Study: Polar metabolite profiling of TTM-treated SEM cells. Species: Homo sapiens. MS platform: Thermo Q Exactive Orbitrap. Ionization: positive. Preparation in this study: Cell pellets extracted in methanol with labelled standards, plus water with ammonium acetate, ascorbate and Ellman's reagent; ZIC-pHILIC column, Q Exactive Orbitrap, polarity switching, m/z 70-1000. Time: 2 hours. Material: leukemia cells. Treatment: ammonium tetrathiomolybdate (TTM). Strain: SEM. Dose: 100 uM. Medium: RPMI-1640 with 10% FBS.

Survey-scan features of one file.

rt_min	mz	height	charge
9.73	420.115	2.0e5	-
9.73	231.070	1.9e5	-
9.73	166.051	1.5e5	-
9.73	273.000	1.5e5	-
9.73	349.125	1.4e5	-
9.73	166.098	1.2e5	-
9.73	143.082	1.2e5	-
9.75	310.114	7.5e5	-
9.75	315.081	4.3e5	-
9.75	156.042	4.3e5	-
9.75	404.119	3.1e5	-
9.75	192.051	2.9e5	-
9.75	468.136	2.1e5	-
9.75	713.122	1.8e5	-
9.75	309.080	1.7e5	-
9.75	155.107	1.3e5	-
9.75	466.157	1.2e5	-
9.75	214.228	1.2e5	-
9.77	185.071	9.9e5	-
9.77	98.984	5.8e5	-
9.77	234.077	4.5e5	-
9.77	214.035	4.4e5	-
9.77	148.056	3.6e5	-
9.77	256.082	3.6e5	-
9.77	86.097	2.6e5	-
9.77	185.045	2.6e5	-
9.77	210.061	2.0e5	-
9.77	98.097	2.0e5	-
9.77	135.049	1.9e5	-
9.77	307.114	1.8e5	-
9.77	213.088	1.7e5	-
9.77	224.056	1.6e5	-
9.77	420.065	1.6e5	-
9.77	432.115	1.6e5	-
9.77	329.099	1.5e5	-
9.77	74.060	1.1e5	-
9.79	173.056	2.7e5	-
9.79	237.170	2.0e5	-
9.79	210.101	1.9e5	-
9.79	157.134	1.8e5	-
9.79	128.144	1.6e5	-
9.79	371.109	1.6e5	-
9.79	146.045	1.5e5	-
9.79	303.083	1.4e5	-
9.81	173.021	5.9e5	-
9.81	191.165	2.1e5	-
9.81	490.120	1.7e5	-
9.81	153.103	1.4e5	-
9.83	250.052	1.8e5	-
9.83	176.140	1.4e5	-
9.83	269.100	1.4e5	-
9.83	199.181	1.3e5	-
9.85	222.030	7.2e5	-
9.85	611.103	3.7e5	-
9.85	284.077	3.5e5	-
9.85	74.024	2.7e5	-
9.85	257.077	2.4e5	-
9.85	201.059	2.1e5	-
9.85	140.011	2.0e5	-
9.85	378.070	1.7e5	-
9.85	243.130	1.6e5	-
9.85	321.130	1.4e5	-
9.85	366.084	1.4e5	-
9.87	161.129	6.2e5	-
9.87	174.077	5.4e5	-
9.87	448.049	3.2e5	-
9.87	166.061	3.2e5	-
9.87	105.104	2.0e5	-
9.87	965.102	1.8e5	-
9.87	112.051	1.8e5	-
9.87	299.088	1.7e5	-
9.87	301.054	1.5e5	-
9.87	389.072	9.9e4	-
9.89	286.104	4.8e5	-
9.89	450.020	3.9e5	-
9.89	433.097	2.3e5	-
9.89	184.049	1.9e5	-
9.89	271.104	1.9e5	-
9.89	161.056	1.7e5	-
9.89	264.055	1.7e5	-
9.89	296.132	1.6e5	-
9.91	279.119	4.2e5	-
9.91	321.054	3.0e5	-
9.91	313.104	1.7e5	-
9.93	277.151	3.4e5	-
9.93	269.077	2.8e5	-
9.93	109.102	1.5e5	-
9.93	115.087	1.3e5	-
9.94	166.064	9.0e5	-
9.94	488.138	4.4e5	-
9.94	396.065	3.9e5	-
9.94	435.101	3.0e5	-
9.94	212.044	2.8e5	-
9.94	227.067	2.1e5	-
9.94	284.197	1.5e5	-
9.94	536.167	1.4e5	-
9.94	198.149	1.3e5	-
9.94	336.130	1.2e5	-
9.96	245.114	5.7e5	-
9.96	379.107	2.2e5	-
